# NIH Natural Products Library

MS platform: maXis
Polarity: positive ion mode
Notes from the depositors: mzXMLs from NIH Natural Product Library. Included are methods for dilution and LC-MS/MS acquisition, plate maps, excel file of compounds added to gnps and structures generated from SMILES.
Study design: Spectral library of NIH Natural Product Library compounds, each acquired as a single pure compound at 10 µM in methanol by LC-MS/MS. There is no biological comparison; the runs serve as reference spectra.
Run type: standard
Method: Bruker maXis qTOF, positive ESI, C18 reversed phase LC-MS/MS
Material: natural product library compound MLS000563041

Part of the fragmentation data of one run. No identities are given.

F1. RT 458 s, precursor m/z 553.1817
125.0015 ... 35 / 285.2577 ... 36 / 298.3444 ... 21 / 299.3439 ... 37 / 467.2664 ... 23 /
471.3625 ... 34 / 506.1122 ... 23 / 550.6265 ... 100 / 550.9005 ... 22 / 551.1061 ... 28 /
551.3203 ... 41 / 551.3586 ... 48 / 551.4222 ... 76 / 551.6328 ... 95

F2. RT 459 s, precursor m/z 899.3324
185.8968 ... 3 / 216.9213 ... 3 / 242.9281 ... 4 / 298.2533 ... 3 / 320.8692 ... 3 /
352.2222 ... 3 / 416.1680 ... 4 / 536.9432 ... 4 / 537.3942 ... 100 / 537.4805 ... 4 /
538.3940 ... 31 / 539.3937 ... 16 / 540.4056 ... 4 / 814.4276 ... 3

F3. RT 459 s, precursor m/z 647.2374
95.0820 ... 27 / 119.9991 ... 32 / 147.1174 ... 80 / 148.1225 ... 59 / 150.0131 ... 36 /
289.0552 ... 32 / 291.1172 ... 100 / 347.1679 ... 31 / 392.2778 ... 30 / 393.2481 ... 28 /
393.3048 ... 28 / 501.4663 ... 29 / 537.3979 ... 31 / 582.3120 ... 34

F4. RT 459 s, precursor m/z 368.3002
100.1171 ... 100 / 123.0419 ... 100 / 132.0793 ... 75 / 184.8969 ... 47 / 209.0473 ... 63 /
219.1106 ... 57 / 240.1843 ... 80 / 298.1296 ... 69 / 311.6824 ... 51 / 324.3024 ... 43

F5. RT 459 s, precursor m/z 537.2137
121.1004 ... 43 / 162.9771 ... 38 / 224.8841 ... 41 / 238.1590 ... 41 / 294.0167 ... 41 /
325.8131 ... 41 / 349.0990 ... 40 / 369.2081 ... 100 / 371.2035 ... 44 / 384.2112 ... 40 /
476.1232 ... 39 / 480.1575 ... 48 / 481.9604 ... 41 / 534.3729 ... 42

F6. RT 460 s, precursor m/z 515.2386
104.9999 ... 14 / 112.1227 ... 8 / 114.8940 ... 5 / 115.0214 ... 25 / 119.0150 ... 5 /
121.0151 ... 4 / 133.0296 ... 9 / 143.0162 ... 100 / 144.0179 ... 10 / 145.0118 ... 9 /
155.1089 ... 4 / 161.0291 ... 10 / 169.2019 ... 4 / 460.2374 ... 5

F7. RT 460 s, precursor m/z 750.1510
431.1154 ... 3 / 447.1454 ... 4 / 487.1797 ... 3 / 653.3155 ... 5 / 654.3150 ... 4 /
693.3479 ... 13 / 694.3482 ... 7 / 695.3492 ... 12 / 696.3389 ... 5 / 709.3794 ... 100 /
710.3823 ... 51 / 711.3790 ... 41 / 712.3785 ... 14 / 713.3887 ... 6

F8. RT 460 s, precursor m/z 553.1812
184.8941 ... 37 / 185.8860 ... 35 / 213.0895 ... 33 / 285.2946 ... 40 / 297.3363 ... 39 /
298.3480 ... 58 / 299.3370 ... 31 / 325.8275 ... 40 / 337.2460 ... 34 / 385.3355 ... 32 /
435.5070 ... 36 / 550.6313 ... 67 / 551.3665 ... 47 / 551.6273 ... 100

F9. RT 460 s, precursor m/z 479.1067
129.1723 ... 100 / 199.1054 ... 71 / 201.0930 ... 84 / 228.2543 ... 69 / 232.7961 ... 62 /
299.0478 ... 78 / 307.1189 ... 87 / 331.1046 ... 60 / 356.3467 ... 93 / 365.1126 ... 82 /
395.2635 ... 64 / 413.2094 ... 62 / 422.2151 ... 84 / 435.2329 ... 67

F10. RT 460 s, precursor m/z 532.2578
107.0724 ... 47 / 115.0199 ... 43 / 115.0413 ... 39 / 133.0854 ... 39 / 143.0151 ... 100 /
144.0204 ... 38 / 161.0265 ... 51 / 184.8914 ... 41 / 277.2074 ... 37 / 306.8175 ... 40 /
482.3887 ... 39 / 487.3277 ... 35 / 507.2949 ... 40 / 530.4205 ... 46

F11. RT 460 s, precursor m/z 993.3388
313.2339 ... 6 / 426.9724 ... 5 / 473.1574 ... 6 / 479.2676 ... 52 / 480.2705 ... 15 /
481.2680 ... 7 / 519.1666 ... 8 / 521.2956 ... 6 / 536.5651 ... 6 / 537.3930 ... 100 /
537.4590 ... 9 / 538.4050 ... 22 / 539.3948 ... 16 / 618.5380 ... 6

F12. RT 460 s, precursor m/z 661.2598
139.0164 ... 100 / 163.9975 ... 62 / 184.8914 ... 80 / 193.0440 ... 56 / 210.9710 ... 55 /
219.0163 ... 56 / 240.9128 ... 64 / 252.8737 ... 55 / 280.8945 ... 68 / 314.0552 ... 73 /
331.1082 ... 52 / 338.1457 ... 56 / 504.7788 ... 62 / 537.3768 ... 55

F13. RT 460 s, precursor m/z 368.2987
114.1252 ... 76 / 142.1501 ... 59 / 147.1118 ... 63 / 246.8555 ... 52 / 268.2707 ... 65 /
301.2062 ... 69 / 308.2870 ... 100 / 324.3239 ... 48 / 325.3211 ... 46

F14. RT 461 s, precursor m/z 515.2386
105.0021 ... 7 / 115.0204 ... 19 / 120.9756 ... 6 / 133.0351 ... 10 / 135.0233 ... 6 /
136.1542 ... 6 / 143.0172 ... 100 / 144.0220 ... 9 / 145.0105 ... 8 / 161.0267 ... 12 /
163.0328 ... 6 / 371.2531 ... 6 / 513.2831 ... 5 / 513.4160 ... 7

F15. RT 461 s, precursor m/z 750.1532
226.9451 ... 4 / 251.0843 ... 5 / 387.2026 ... 5 / 505.2116 ... 5 / 631.4305 ... 4 /
632.4578 ... 4 / 693.3499 ... 27 / 694.3522 ... 9 / 695.3480 ... 11 / 709.3787 ... 100 /
710.3820 ... 56 / 711.3753 ... 51 / 712.3813 ... 19 / 713.3785 ... 5

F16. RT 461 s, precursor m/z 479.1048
137.0614 ... 83 / 197.0520 ... 100 / 204.0928 ... 98 / 251.0728 ... 72 / 259.1758 ... 72 /
296.9141 ... 48 / 313.1809 ... 78 / 369.1776 ... 65 / 403.1128 ... 63 / 412.3195 ... 83 /
475.5716 ... 50 / 477.2788 ... 74 / 477.3875 ... 76 / 477.4180 ... 67

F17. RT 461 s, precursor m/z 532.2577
123.0111 ... 34 / 140.0743 ... 33 / 143.0147 ... 100 / 158.9771 ... 25 / 178.0654 ... 24 /
234.9870 ... 24 / 243.2134 ... 25 / 256.7527 ... 29 / 264.1335 ... 22 / 310.0435 ... 34 /
495.3344 ... 25 / 529.3670 ... 65 / 529.4290 ... 57 / 530.3711 ... 34

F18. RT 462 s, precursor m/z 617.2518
188.9566 ... 49 / 220.9793 ... 47 / 222.9600 ... 72 / 240.9530 ... 100 / 241.9672 ... 64 /
242.9573 ... 75 / 257.0047 ... 52 / 307.8955 ... 48 / 311.3204 ... 60 / 335.3114 ... 53 /
350.2116 ... 54 / 408.2358 ... 53 / 411.1486 ... 49 / 577.3431 ... 49

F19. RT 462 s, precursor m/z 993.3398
172.1167 ... 22 / 226.9508 ... 22 / 236.9288 ... 20 / 243.9309 ... 36 / 310.8220 ... 24 /
364.1660 ... 24 / 479.2628 ... 73 / 480.2656 ... 33 / 480.3404 ... 27 / 481.2918 ... 22 /
497.2942 ... 24 / 537.3857 ... 100 / 538.3953 ... 56 / 539.4176 ... 22

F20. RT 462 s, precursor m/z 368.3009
146.8173 ... 100 / 151.1242 ... 86 / 184.8853 ... 86 / 185.8859 ... 73 / 253.2602 ... 73 /
268.2607 ... 71 / 279.9544 ... 78 / 324.3154 ... 98 / 325.3317 ... 100 / 368.3024 ... 59

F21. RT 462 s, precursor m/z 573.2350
133.0920 ... 50 / 150.9356 ... 60 / 200.8555 ... 50 / 240.8289 ... 46 / 240.9640 ... 100 /
240.9731 ... 65 / 240.9839 ... 81 / 283.9174 ... 63 / 378.8068 ... 46 / 458.1764 ... 63 /
485.3646 ... 78 / 499.2614 ... 46 / 531.3303 ... 43 / 534.1048 ... 65

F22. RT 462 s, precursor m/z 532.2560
115.8429 ... 37 / 133.0323 ... 46 / 143.0169 ... 96 / 144.0306 ... 65 / 159.9697 ... 43 /
174.1352 ... 50 / 395.1953 ... 40 / 419.2177 ... 37 / 429.3517 ... 38 / 454.0194 ... 44 /
485.3514 ... 40 / 495.3557 ... 42 / 529.3904 ... 100 / 530.4048 ... 74

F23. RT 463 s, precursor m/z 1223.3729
240.9573 ... 8 / 242.9438 ... 7 / 409.1422 ... 16 / 411.1383 ... 8 / 537.3695 ... 10 /
577.3375 ... 100 / 578.3397 ... 20 / 579.3309 ... 48 / 580.3284 ... 8 / 581.3407 ... 6 /
709.3803 ... 27 / 710.3823 ... 12 / 711.3743 ... 21 / 712.3738 ... 7

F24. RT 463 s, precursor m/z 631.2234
129.9854 ... 83 / 177.0970 ... 87 / 203.9219 ... 68 / 222.9656 ... 66 / 226.9537 ... 66 /
252.9650 ... 89 / 311.3129 ... 70 / 315.1488 ... 100 / 441.3402 ... 72 / 488.4959 ... 92 /
532.1013 ... 81 / 558.3800 ... 70 / 587.3258 ... 68 / 629.4222 ... 83

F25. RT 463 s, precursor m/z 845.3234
198.9533 ... 56 / 215.0729 ... 58 / 233.0790 ... 100 / 242.9709 ... 56 / 265.0849 ... 50 /
279.0835 ... 81 / 280.0872 ... 53 / 297.0928 ... 49 / 471.1001 ... 50 / 537.3871 ... 70 /
561.3351 ... 77 / 733.4858 ... 58 / 785.5806 ... 54 / 843.6771 ... 48

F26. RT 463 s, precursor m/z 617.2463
165.0208 ... 24 / 170.9402 ... 27 / 181.0735 ... 25 / 224.9821 ... 25 / 240.9582 ... 100 /
242.9565 ... 51 / 329.0825 ... 25 / 362.9283 ... 25 / 409.1437 ... 42 / 414.7918 ... 28 /
531.3499 ... 25 / 553.3404 ... 33 / 577.3298 ... 71 / 579.3262 ... 27

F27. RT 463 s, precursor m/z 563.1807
140.9587 ... 70 / 158.9618 ... 61 / 175.1267 ... 61 / 199.1639 ... 84 / 267.2735 ... 59 /
323.8968 ... 58 / 326.3191 ... 55 / 445.4136 ... 58 / 527.8356 ... 67 / 532.3446 ... 55 /
550.6703 ... 62 / 555.3647 ... 54 / 561.2950 ... 70 / 561.4062 ... 100

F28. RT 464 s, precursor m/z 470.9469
116.0521 ... 14 / 141.1170 ... 15 / 149.8055 ... 13 / 159.0370 ... 15 / 172.1154 ... 100 /
173.1149 ... 30 / 174.1089 ... 14 / 184.8900 ... 16 / 208.0809 ... 27 / 210.0723 ... 15 /
252.0381 ... 18 / 285.0148 ... 16 / 371.2944 ... 16 / 463.9453 ... 17

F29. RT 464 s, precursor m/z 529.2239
122.0943 ... 26 / 133.0299 ... 26 / 133.0873 ... 26 / 143.0175 ... 100 / 181.1805 ... 26 /
311.3197 ... 26 / 344.2768 ... 31 / 364.9327 ... 32 / 404.8599 ... 34 / 461.8086 ... 33 /
472.3574 ... 26 / 496.3303 ... 71 / 507.7462 ... 33 / 527.3369 ... 34

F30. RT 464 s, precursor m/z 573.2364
236.9313 ... 36 / 240.9568 ... 38 / 301.1984 ... 42 / 333.9271 ... 45 / 355.0994 ... 34 /
394.2500 ... 36 / 409.1338 ... 40 / 463.0541 ... 45 / 487.3218 ... 34 / 506.4062 ... 36 /
521.3122 ... 32 / 541.3364 ... 34 / 570.3701 ... 45 / 571.4258 ... 100

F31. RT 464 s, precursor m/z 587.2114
109.1019 ... 89 / 125.0990 ... 76 / 317.3961 ... 100 / 336.1421 ... 80 / 416.2277 ... 84 /
441.2855 ... 75 / 513.3901 ... 78 / 524.9630 ... 80 / 540.4430 ... 75 / 545.3725 ... 73 /
554.4127 ... 67 / 571.3211 ... 65 / 573.6783 ... 69 / 583.9010 ... 100

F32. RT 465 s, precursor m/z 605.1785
107.9677 ... 29 / 199.0037 ... 27 / 268.9614 ... 26 / 296.1526 ... 25 / 311.1512 ... 26 /
322.0974 ... 28 / 490.2920 ... 25 / 527.2775 ... 31 / 537.3920 ... 100 / 538.3919 ... 61 /
539.3960 ... 49 / 557.3876 ... 29 / 603.3934 ... 37 / 603.4456 ... 59

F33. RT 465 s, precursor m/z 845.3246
190.9008 ... 52 / 226.9535 ... 50 / 250.1774 ... 51 / 261.0622 ... 59 / 279.0845 ... 100 /
280.0893 ... 65 / 285.0249 ... 59 / 417.2979 ... 60 / 438.3554 ... 50 / 537.3947 ... 85 /
538.3790 ... 51 / 539.3886 ... 79 / 673.4543 ... 72 / 785.5873 ... 61

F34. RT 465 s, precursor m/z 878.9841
116.0532 ... 30 / 118.0501 ... 2 / 128.1430 ... 6 / 172.1157 ... 86 / 173.1166 ... 8 /
268.0242 ... 4 / 270.0212 ... 2 / 286.0350 ... 9 / 288.0312 ... 4 / 471.1049 ... 100 /
472.1078 ... 23 / 473.1016 ... 66 / 474.1036 ... 14 / 475.0984 ... 4

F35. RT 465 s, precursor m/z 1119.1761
116.0546 ... 16 / 128.1416 ... 6 / 129.1472 ... 4 / 172.1144 ... 35 / 173.1187 ... 4 /
270.0232 ... 4 / 286.0350 ... 10 / 471.1036 ... 100 / 472.1075 ... 28 / 473.1008 ... 60 /
474.1018 ... 17 / 475.0986 ... 7 / 476.0977 ... 5 / 537.3934 ... 4

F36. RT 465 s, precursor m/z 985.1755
116.0518 ... 22 / 172.1158 ... 46 / 173.1172 ... 8 / 243.9422 ... 5 / 268.0268 ... 12 /
286.0332 ... 22 / 357.4402 ... 5 / 397.1485 ... 6 / 422.2552 ... 5 / 471.1037 ... 100 /
472.1042 ... 25 / 473.1015 ... 68 / 474.1034 ... 10 / 870.6224 ... 6

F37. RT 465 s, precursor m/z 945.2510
145.9647 ... 5 / 172.1202 ... 6 / 226.9526 ... 7 / 227.0759 ... 15 / 228.0812 ... 5 /
229.0710 ... 6 / 399.8342 ... 4 / 431.1657 ... 12 / 433.1515 ... 4 / 434.8377 ... 4 /
472.7496 ... 4 / 537.3929 ... 100 / 538.3915 ... 45 / 539.3881 ... 9

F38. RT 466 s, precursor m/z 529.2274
123.1170 ... 67 / 143.0191 ... 78 / 158.9669 ... 78 / 166.0992 ... 100 / 184.8803 ... 65 /
230.0737 ... 75 / 255.1635 ... 62 / 268.2148 ... 75 / 312.8917 ... 78 / 351.7884 ... 69 /
443.8065 ... 76 / 461.3003 ... 67 / 513.4899 ... 85 / 526.2823 ... 80

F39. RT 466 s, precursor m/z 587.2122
96.0566 ... 95 / 137.1288 ... 84 / 158.9644 ... 95 / 195.1983 ... 80 / 226.9508 ... 64 /
283.2572 ... 71 / 283.2807 ... 71 / 294.3472 ... 75 / 357.1844 ... 79 / 519.2789 ... 100 /
532.8638 ... 66 / 567.0767 ... 73 / 583.8055 ... 91 / 584.2961 ... 82

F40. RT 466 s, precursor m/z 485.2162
131.0632 ... 100 / 184.8965 ... 71 / 185.1375 ... 73 / 217.1173 ... 75 / 247.1960 ... 92 /
315.1383 ... 92 / 316.9109 ... 69 / 317.2405 ... 78 / 331.1981 ... 80 / 341.1197 ... 73 /
346.2409 ... 92 / 369.6935 ... 69 / 419.3606 ... 100 / 483.2799 ... 92

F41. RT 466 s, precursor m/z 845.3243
161.0944 ... 25 / 181.9450 ... 26 / 184.8938 ... 26 / 226.2138 ... 26 / 227.0748 ... 35 /
279.0816 ... 100 / 320.8523 ... 33 / 385.1707 ... 25 / 418.3178 ... 28 / 471.1170 ... 40 /
473.0857 ... 26 / 537.3933 ... 34 / 784.5732 ... 27 / 785.5900 ... 38

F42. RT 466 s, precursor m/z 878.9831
116.0528 ... 29 / 117.0577 ... 2 / 128.1438 ... 8 / 172.1156 ... 70 / 173.1172 ... 11 /
174.1127 ... 3 / 268.0239 ... 6 / 286.0328 ... 10 / 288.0329 ... 5 / 471.1048 ... 100 /
472.1089 ... 21 / 473.1022 ... 50 / 474.1019 ... 10 / 475.0973 ... 7

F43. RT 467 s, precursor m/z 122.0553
98.8840 ... 36 / 106.0633 ... 67 / 106.8767 ... 29 / 107.0743 ... 100 / 108.0765 ... 26 /
109.8559 ... 15

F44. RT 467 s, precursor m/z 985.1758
116.0531 ... 32 / 128.9528 ... 11 / 172.1140 ... 49 / 173.1206 ... 17 / 226.9588 ... 23 /
270.0171 ... 9 / 286.0316 ... 27 / 288.0338 ... 16 / 471.1054 ... 100 / 472.1002 ... 24 /
473.1045 ... 73 / 474.1033 ... 12 / 475.0973 ... 12 / 537.3742 ... 12

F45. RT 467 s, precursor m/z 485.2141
133.0966 ... 93 / 185.8911 ... 70 / 198.0393 ... 93 / 203.0533 ... 74 / 213.0136 ... 59 /
217.0909 ... 74 / 296.1598 ... 100 / 313.1066 ... 72 / 317.2335 ... 59 / 351.7922 ... 69 /
386.2379 ... 91 / 437.9935 ... 76 / 441.9930 ... 81 / 483.3675 ... 65

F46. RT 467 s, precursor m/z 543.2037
110.1085 ... 82 / 131.0792 ... 86 / 141.0226 ... 68 / 180.9417 ... 82 / 184.8875 ... 84 /
200.8585 ... 68 / 226.0014 ... 100 / 252.8761 ... 91 / 331.1149 ... 95 / 343.8047 ... 81 /
457.2238 ... 70 / 497.3513 ... 72 / 517.3307 ... 81 / 540.3941 ... 82

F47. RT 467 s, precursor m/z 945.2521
149.9787 ... 14 / 176.9277 ... 11 / 226.9476 ... 28 / 227.0771 ... 17 / 294.9383 ... 13 /
375.3326 ... 11 / 378.8186 ... 10 / 399.7826 ... 13 / 431.1623 ... 38 / 467.0634 ... 12 /
537.3935 ... 100 / 538.3944 ... 20 / 539.4015 ... 18 / 942.7121 ... 11

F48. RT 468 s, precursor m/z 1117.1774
116.0521 ... 18 / 128.1504 ... 4 / 142.9053 ... 5 / 172.1152 ... 42 / 268.8570 ... 5 /
288.0379 ... 8 / 309.0309 ... 4 / 366.1733 ... 4 / 395.1591 ... 6 / 471.1020 ... 100 /
472.1062 ... 33 / 473.1028 ... 61 / 474.1020 ... 10 / 475.0947 ... 7

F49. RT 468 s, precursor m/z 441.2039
178.9851 ... 54 / 185.8963 ... 70 / 266.1487 ... 93 / 301.1294 ... 89 / 311.1723 ... 63 /
311.2952 ... 63 / 329.0895 ... 93 / 334.7096 ... 91 / 371.1641 ... 54 / 372.1635 ... 78 /
373.1453 ... 100 / 392.3200 ... 74 / 398.9628 ... 61 / 439.4229 ... 61

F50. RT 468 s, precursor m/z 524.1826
124.9366 ... 65 / 137.1730 ... 63 / 161.0563 ... 52 / 184.8899 ... 100 / 202.8971 ... 52 /
252.8601 ... 53 / 259.8485 ... 59 / 279.1618 ... 56 / 298.2112 ... 71 / 331.1978 ... 57 /
381.3326 ... 65 / 507.1366 ... 61 / 521.4032 ... 60 / 522.5942 ... 96

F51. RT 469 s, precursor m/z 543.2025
134.9998 ... 75 / 136.1167 ... 59 / 184.8895 ... 63 / 193.1099 ... 56 / 210.9820 ... 60 /
345.2599 ... 63 / 370.3440 ... 56 / 373.1645 ... 63 / 388.8469 ... 62 / 540.4039 ... 81 /
540.8580 ... 90 / 541.3457 ... 85 / 541.3939 ... 100 / 541.4312 ... 74

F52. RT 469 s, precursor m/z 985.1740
128.1432 ... 10 / 172.1157 ... 44 / 218.9126 ... 12 / 242.8933 ... 10 / 268.0267 ... 13 /
322.1939 ... 10 / 469.2893 ... 10 / 471.1007 ... 100 / 472.1035 ... 28 / 472.5545 ... 10 /
473.1070 ... 43 / 474.1103 ... 14 / 475.1073 ... 19 / 692.0298 ... 9

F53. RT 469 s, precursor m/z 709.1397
105.0756 ... 93 / 226.9491 ... 78 / 265.1658 ... 73 / 289.3387 ... 97 / 304.9752 ... 70 /
402.2372 ... 70 / 487.9416 ... 73 / 525.3234 ... 64 / 538.3989 ... 66 / 653.3092 ... 70 /
693.3361 ... 90 / 694.3669 ... 78 / 705.5192 ... 64 / 707.4789 ... 100

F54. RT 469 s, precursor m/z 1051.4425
226.9497 ... 3 / 265.9508 ... 1 / 290.9627 ... 1 / 356.9547 ... 1 / 369.2151 ... 2 /
403.4597 ... 2 / 455.3349 ... 1 / 467.9237 ... 1 / 535.7249 ... 1 / 537.3925 ... 100 /
538.3973 ... 32 / 539.3957 ... 13 / 540.3934 ... 3 / 540.9053 ... 1

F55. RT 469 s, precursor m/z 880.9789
116.0535 ... 20 / 172.1149 ... 57 / 184.8896 ... 7 / 226.9576 ... 8 / 234.9870 ... 5 /
270.0201 ... 7 / 286.0295 ... 13 / 288.0279 ... 10 / 423.6589 ... 5 / 471.1050 ... 100 /
472.1049 ... 32 / 473.0987 ... 62 / 474.1054 ... 16 / 475.1071 ... 8

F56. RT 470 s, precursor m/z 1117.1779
116.0525 ... 11 / 172.1139 ... 48 / 173.1154 ... 11 / 174.1116 ... 6 / 226.9556 ... 5 /
286.0391 ... 13 / 288.0381 ... 6 / 416.3212 ... 4 / 463.8555 ... 6 / 471.1042 ... 100 /
472.1039 ... 28 / 473.0994 ... 47 / 474.1044 ... 11 / 475.0971 ... 7

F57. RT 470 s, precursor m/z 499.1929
150.0907 ... 62 / 158.9592 ... 100 / 182.8992 ... 72 / 185.2213 ... 56 / 200.8583 ... 57 /
226.9479 ... 57 / 251.1196 ... 53 / 311.1162 ... 54 / 324.8251 ... 56 / 369.2189 ... 79 /
387.4079 ... 69 / 494.4435 ... 57 / 495.5726 ... 72 / 495.8385 ... 72

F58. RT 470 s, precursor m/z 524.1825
98.9829 ... 73 / 136.9680 ... 61 / 184.8895 ... 87 / 225.8845 ... 53 / 230.9196 ... 59 /
255.2396 ... 64 / 291.2038 ... 69 / 307.8949 ... 46 / 371.1412 ... 50 / 409.1846 ... 57 /
456.2484 ... 70 / 477.2692 ... 57 / 484.3915 ... 60 / 522.5967 ... 100

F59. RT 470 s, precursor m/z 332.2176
99.0503 ... 31 / 109.1020 ... 40 / 129.9921 ... 31 / 240.2708 ... 100 / 274.1335 ... 41 /
287.1020 ... 24 / 288.8481 ... 9 / 294.9449 ... 31 / 328.1443 ... 32

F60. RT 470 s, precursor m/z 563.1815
158.9618 ... 100 / 162.1190 ... 47 / 166.8204 ... 55 / 202.0956 ... 45 / 226.9492 ... 49 /
227.9442 ... 49 / 240.1621 ... 48 / 284.8705 ... 42 / 357.1387 ... 74 / 431.2962 ... 61 /
472.7580 ... 43 / 542.6339 ... 56 / 560.3996 ... 66 / 561.3799 ... 48

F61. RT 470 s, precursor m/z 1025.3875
129.9816 ... 75 / 158.9631 ... 81 / 226.9475 ... 100 / 265.9773 ... 68 / 294.9449 ... 75 /
300.7946 ... 92 / 312.1808 ... 89 / 316.1919 ... 73 / 420.8410 ... 81 / 420.8941 ... 78 /
428.8898 ... 68 / 507.4146 ... 65 / 697.3702 ... 71 / 1025.3950 ... 79

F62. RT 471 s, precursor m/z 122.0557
96.0799 ... 19 / 106.0655 ... 20 / 106.1064 ... 19 / 107.0734 ... 100 / 108.0691 ... 20

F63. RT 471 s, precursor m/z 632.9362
158.9643 ... 56 / 184.8856 ... 70 / 197.9747 ... 54 / 225.0447 ... 54 / 226.9494 ... 100 /
300.0494 ... 55 / 301.9036 ... 56 / 531.0549 ... 66 / 586.9833 ... 55 / 599.4167 ... 68 /
600.3722 ... 68 / 600.8746 ... 57 / 629.8686 ... 57 / 630.6030 ... 59

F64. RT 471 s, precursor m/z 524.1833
111.1173 ... 78 / 161.1105 ... 100 / 184.8873 ... 56 / 197.9663 ... 54 / 233.1145 ... 73 /
252.8759 ... 66 / 358.1628 ... 59 / 374.1572 ... 64 / 387.1377 ... 69 / 387.9919 ... 75 /
458.3850 ... 73 / 479.3193 ... 80 / 522.2308 ... 76 / 522.6009 ... 58

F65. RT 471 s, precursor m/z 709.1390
155.0589 ... 64 / 184.8891 ... 83 / 195.1036 ... 77 / 207.0573 ... 58 / 216.9178 ... 61 /
226.9177 ... 64 / 313.1803 ... 62 / 352.7931 ... 64 / 363.1444 ... 58 / 421.1591 ... 65 /
672.4375 ... 78 / 678.4376 ... 91 / 705.4984 ... 100 / 707.4929 ... 68

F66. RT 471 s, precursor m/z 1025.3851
145.9598 ... 63 / 211.1758 ... 66 / 226.9475 ... 100 / 270.9825 ... 63 / 341.1636 ... 74 /
354.1783 ... 66 / 417.0526 ... 69 / 437.8266 ... 75 / 474.9632 ... 63 / 482.7897 ... 77 /
505.8020 ... 68 / 559.0009 ... 72 / 703.5225 ... 77 / 799.7474 ... 66

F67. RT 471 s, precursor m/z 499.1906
140.1470 ... 56 / 172.1213 ... 81 / 183.0338 ... 100 / 288.2903 ... 48 / 331.2052 ... 65 /
343.7159 ... 65 / 346.7927 ... 52 / 369.2036 ... 52 / 417.3127 ... 71 / 419.4703 ... 63 /
427.7859 ... 42 / 431.2631 ... 50 / 481.2603 ... 42 / 497.2533 ... 47

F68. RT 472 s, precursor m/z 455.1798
109.1020 ... 78 / 184.8900 ... 98 / 186.8773 ... 58 / 191.1595 ... 10 / 249.9100 ... 46 /
264.9002 ... 86 / 285.0251 ... 70 / 371.1681 ... 90 / 413.2528 ... 90 / 435.2235 ... 100 /
436.2289 ... 70 / 440.5001 ... 94 / 452.8793 ... 86 / 453.3199 ... 54

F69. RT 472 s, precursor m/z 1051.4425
158.9595 ... 10 / 264.9234 ... 5 / 362.9251 ... 5 / 371.2722 ... 5 / 407.1186 ... 5 /
465.3449 ... 5 / 490.0772 ... 6 / 500.3924 ... 5 / 537.3090 ... 7 / 537.3940 ... 100 /
538.3996 ... 38 / 539.3951 ... 22 / 567.0774 ... 7 / 638.2440 ... 6

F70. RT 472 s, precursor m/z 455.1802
184.8859 ... 81 / 202.9457 ... 56 / 255.0557 ... 83 / 260.0287 ... 67 / 289.1125 ... 86 /
345.1238 ... 100 / 371.1457 ... 58 / 387.2441 ... 100 / 413.2778 ... 58 / 449.8019 ... 50 /
452.3677 ... 81 / 453.3503 ... 86 / 453.5114 ... 94

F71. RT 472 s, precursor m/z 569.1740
128.9552 ... 78 / 129.9888 ... 92 / 158.9633 ... 68 / 161.0188 ... 98 / 197.1554 ... 94 /
254.0681 ... 96 / 255.1479 ... 62 / 262.8800 ... 60 / 353.7925 ... 100 / 369.2119 ... 62 /
442.3114 ... 72 / 522.8231 ... 64 / 540.6571 ... 60 / 567.3829 ... 70

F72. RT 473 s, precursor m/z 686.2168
173.0780 ... 75 / 219.1782 ... 88 / 288.9907 ... 82 / 326.9131 ... 85 / 347.2605 ... 73 /
353.1265 ... 83 / 371.1419 ... 72 / 371.1725 ... 100 / 417.2403 ... 70 / 472.7242 ... 88 /
538.3965 ... 77 / 563.3867 ... 90 / 626.9161 ... 70 / 642.4393 ... 70

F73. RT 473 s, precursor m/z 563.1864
156.0745 ... 55 / 158.0175 ... 56 / 177.8848 ... 44 / 184.8850 ... 86 / 186.8912 ... 47 /
189.1645 ... 51 / 226.9493 ... 100 / 235.1248 ... 62 / 236.1207 ... 45 / 249.1402 ... 45 /
252.9052 ... 43 / 405.3456 ... 64 / 560.2825 ... 43 / 561.3905 ... 83

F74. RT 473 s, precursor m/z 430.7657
127.0883 ... 30 / 129.9969 ... 40 / 144.0643 ... 25 / 152.0725 ... 42 / 158.9644 ... 39 /
226.9391 ... 34 / 305.2644 ... 41 / 311.2915 ... 100 / 311.9352 ... 31 / 312.3020 ... 25 /
427.2970 ... 42 / 427.3299 ... 15 / 428.2314 ... 37 / 429.2328 ... 24

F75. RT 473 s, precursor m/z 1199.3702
132.8237 ... 67 / 219.1765 ... 91 / 226.9492 ... 100 / 432.2068 ... 57 / 443.8867 ... 54 /
451.1410 ... 55 / 537.3915 ... 87 / 538.2856 ... 59 / 575.6549 ... 55 / 583.8783 ... 66 /
657.4529 ... 57 / 678.7032 ... 64 / 685.4448 ... 82 / 1132.8015 ... 54

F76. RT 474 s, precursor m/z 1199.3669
259.1731 ... 72 / 265.9746 ... 81 / 375.1642 ... 61 / 385.1369 ... 68 / 414.7853 ... 72 /
440.1636 ... 61 / 469.9254 ... 65 / 537.4020 ... 95 / 609.8083 ... 62 / 620.2925 ... 100 /
621.4232 ... 70 / 676.8809 ... 62 / 685.4393 ... 70 / 921.5846 ... 89

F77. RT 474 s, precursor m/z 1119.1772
105.0210 ... 7 / 116.0547 ... 28 / 129.9836 ... 9 / 172.1156 ... 35 / 173.1248 ... 8 /
219.2612 ... 8 / 286.0520 ... 7 / 393.1145 ... 7 / 471.1050 ... 100 / 472.1095 ... 29 /
473.0993 ... 43 / 474.1034 ... 8 / 475.1013 ... 15 / 476.0995 ... 11

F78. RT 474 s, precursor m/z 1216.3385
153.0463 ... 60 / 226.9516 ... 59 / 265.9566 ... 100 / 357.1405 ... 74 / 397.2094 ... 59 /
423.9024 ... 57 / 464.8996 ... 61 / 467.8796 ... 57 / 506.7580 ... 57 / 537.4053 ... 77 /
634.8711 ... 64 / 651.1061 ... 66 / 736.7169 ... 59 / 904.7200 ... 81

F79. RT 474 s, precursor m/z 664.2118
116.0534 ... 75 / 127.9854 ... 70 / 133.0879 ... 65 / 216.9304 ... 67 / 252.8783 ... 100 /
264.2733 ... 71 / 282.7259 ... 62 / 283.2631 ... 75 / 311.2893 ... 99 / 359.3027 ... 75 /
436.6839 ... 70 / 649.8168 ... 65 / 661.3417 ... 62 / 662.4809 ... 67

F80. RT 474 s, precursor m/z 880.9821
116.0533 ... 28 / 172.1149 ... 39 / 174.1107 ... 11 / 184.8945 ... 11 / 189.0911 ... 12 /
278.1796 ... 12 / 287.0391 ... 12 / 320.8535 ... 12 / 471.1029 ... 100 / 472.1075 ... 23 /
473.0997 ... 36 / 474.1068 ... 18 / 475.0876 ... 14 / 537.4099 ... 19

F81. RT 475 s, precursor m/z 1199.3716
158.9610 ... 71 / 192.0720 ... 51 / 219.1720 ... 98 / 221.1867 ... 60 / 226.9527 ... 100 /
231.0897 ... 57 / 537.4037 ... 78 / 538.4017 ... 53 / 564.2617 ... 57 / 732.4547 ... 48 /
880.9024 ... 54 / 921.5779 ... 58 / 922.5983 ... 51 / 942.3622 ... 47

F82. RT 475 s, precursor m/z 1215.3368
217.0827 ... 78 / 242.9158 ... 80 / 362.9272 ... 75 / 367.0015 ... 71 / 401.9394 ... 73 /
439.8292 ... 75 / 547.3703 ... 95 / 641.2048 ... 100 / 702.4957 ... 69 / 741.8300 ... 73 /
793.2007 ... 85 / 793.4479 ... 85 / 973.2886 ... 95 / 1211.9301 ... 85

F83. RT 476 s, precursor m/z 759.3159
150.0619 ... 53 / 158.9573 ... 100 / 249.1500 ... 58 / 298.1298 ... 56 / 301.2064 ... 52 /
420.8424 ... 57 / 423.2097 ... 54 / 520.3103 ... 58 / 535.3135 ... 76 / 647.4427 ... 72 /
664.9256 ... 54 / 686.9265 ... 52 / 727.5076 ... 53 / 757.4680 ... 72

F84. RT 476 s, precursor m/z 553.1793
125.0616 ... 47 / 153.8622 ... 55 / 185.9024 ... 45 / 209.0762 ... 55 / 225.0664 ... 42 /
239.9008 ... 48 / 284.8244 ... 41 / 298.3516 ... 100 / 311.2891 ... 44 / 464.3372 ... 46 /
550.3124 ... 41 / 550.6336 ... 81 / 551.0644 ... 44 / 551.3506 ... 61

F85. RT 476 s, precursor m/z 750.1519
333.0709 ... 3 / 387.2079 ... 9 / 388.2189 ... 3 / 487.1790 ... 4 / 653.3231 ... 4 /
655.3125 ... 4 / 693.3458 ... 22 / 694.3483 ... 12 / 695.3486 ... 7 / 709.3795 ... 100 /
710.3818 ... 50 / 711.3771 ... 48 / 712.3780 ... 20 / 713.3831 ... 6

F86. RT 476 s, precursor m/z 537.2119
95.0450 ... 94 / 112.9566 ... 89 / 220.2078 ... 91 / 230.8203 ... 89 / 307.1312 ... 81 /
322.8094 ... 96 / 342.2791 ... 77 / 367.6725 ... 77 / 370.7126 ... 87 / 407.2030 ... 100 /
466.3459 ... 79 / 492.7465 ... 79 / 534.3450 ... 98 / 535.3654 ... 94

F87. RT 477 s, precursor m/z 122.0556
106.0653 ... 100 / 106.1435 ... 6 / 107.0747 ... 70 / 108.0802 ... 28 / 108.9131 ... 15

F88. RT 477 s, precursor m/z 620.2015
133.0861 ... 100 / 175.1138 ... 86 / 180.1644 ... 79 / 184.8859 ... 78 / 310.1206 ... 98 /
321.2415 ... 72 / 340.3670 ... 72 / 363.1034 ... 84 / 447.2982 ... 76 / 563.4246 ... 78 /
566.6558 ... 76 / 579.3234 ... 74 / 614.9641 ... 86 / 616.0998 ... 90

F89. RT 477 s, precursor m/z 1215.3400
135.0025 ... 81 / 143.1199 ... 76 / 200.1232 ... 70 / 226.9462 ... 74 / 258.1099 ... 87 /
266.9682 ... 76 / 308.1016 ... 68 / 362.9176 ... 70 / 425.1399 ... 100 / 429.1494 ... 72 /
478.1880 ... 89 / 542.0974 ... 78 / 713.4196 ... 70 / 831.5787 ... 74

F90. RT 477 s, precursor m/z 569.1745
129.9901 ... 60 / 154.9651 ... 54 / 226.9462 ... 48 / 230.1253 ... 49 / 280.0311 ... 47 /
428.3962 ... 40 / 437.1406 ... 51 / 478.3665 ... 44 / 486.3832 ... 40 / 532.3502 ... 47 /
532.8496 ... 43 / 533.8252 ... 50 / 567.3510 ... 85 / 567.3777 ... 100

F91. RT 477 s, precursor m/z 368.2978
130.1604 ... 56 / 198.0927 ... 71 / 252.8736 ... 42 / 277.0052 ... 60 / 283.2509 ... 29 /
316.8086 ... 32 / 324.3214 ... 100 / 327.1723 ... 58 / 332.6780 ... 61 / 333.1465 ... 42 /
354.3019 ... 12
